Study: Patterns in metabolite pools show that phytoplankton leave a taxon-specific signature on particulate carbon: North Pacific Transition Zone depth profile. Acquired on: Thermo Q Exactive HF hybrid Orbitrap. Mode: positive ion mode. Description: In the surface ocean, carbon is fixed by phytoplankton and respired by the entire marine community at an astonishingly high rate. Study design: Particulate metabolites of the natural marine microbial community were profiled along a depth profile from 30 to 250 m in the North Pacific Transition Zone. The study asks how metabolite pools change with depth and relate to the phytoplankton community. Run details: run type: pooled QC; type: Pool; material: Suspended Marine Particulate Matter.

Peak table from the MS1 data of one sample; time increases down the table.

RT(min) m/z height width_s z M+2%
7.19 197.129 4.2e4 23 - -
7.19 279.159 3.8e4 11 - -
7.19 332.186 3.2e4 4 - -
7.21 183.161 9.6e4 22 - -
7.21 181.097 5.4e4 23 - -
7.21 277.199 5.3e4 21 - -
7.21 115.051 4.7e4 7 - -
7.21 91.030 4.4e4 16 - -
7.22 75.056 8.2e4 18 - -
7.22 71.061 6.8e4 34 - -
7.22 193.109 6.0e4 27 - -
7.22 99.092 4.7e4 14 - -
7.22 130.061 4.1e4 8 - -
7.24 81.045 1.4e5 581 - -
7.24 190.108 1.4e5 23 - -
7.24 89.071 1.1e5 107 - -
7.24 131.082 7.5e4 21 - -
7.24 147.113 7.3e4 27 - -
7.24 91.055 6.5e4 21 - -
7.24 285.181 6.3e4 16 - -
7.24 336.148 4.7e4 14 - -
7.24 442.156 4.6e4 8 - -
7.24 196.145 4.4e4 18 - -
7.24 297.160 4.1e4 13 - -
7.24 336.326 4.1e4 5 - -
7.24 487.156 4.0e4 5 - -
7.24 100.051 3.6e4 14 - -
7.25 552.209 8.0e4 29 - -
7.25 157.170 6.8e4 23 - -
7.25 192.123 6.8e4 11 - -
7.25 174.103 4.5e4 9 - -
7.27 85.077 7.0e4 22 - -
7.27 192.113 6.1e4 18 - -
7.27 62.982 5.5e4 6 - -
7.28 189.123 2.1e5 21 - -
7.28 256.059 1.0e5 34 - -
7.28 340.165 3.8e4 4 - -
7.30 397.912 1.1e5 11 - -
7.30 175.098 7.7e4 23 - -
7.30 547.701 6.5e4 11 - -
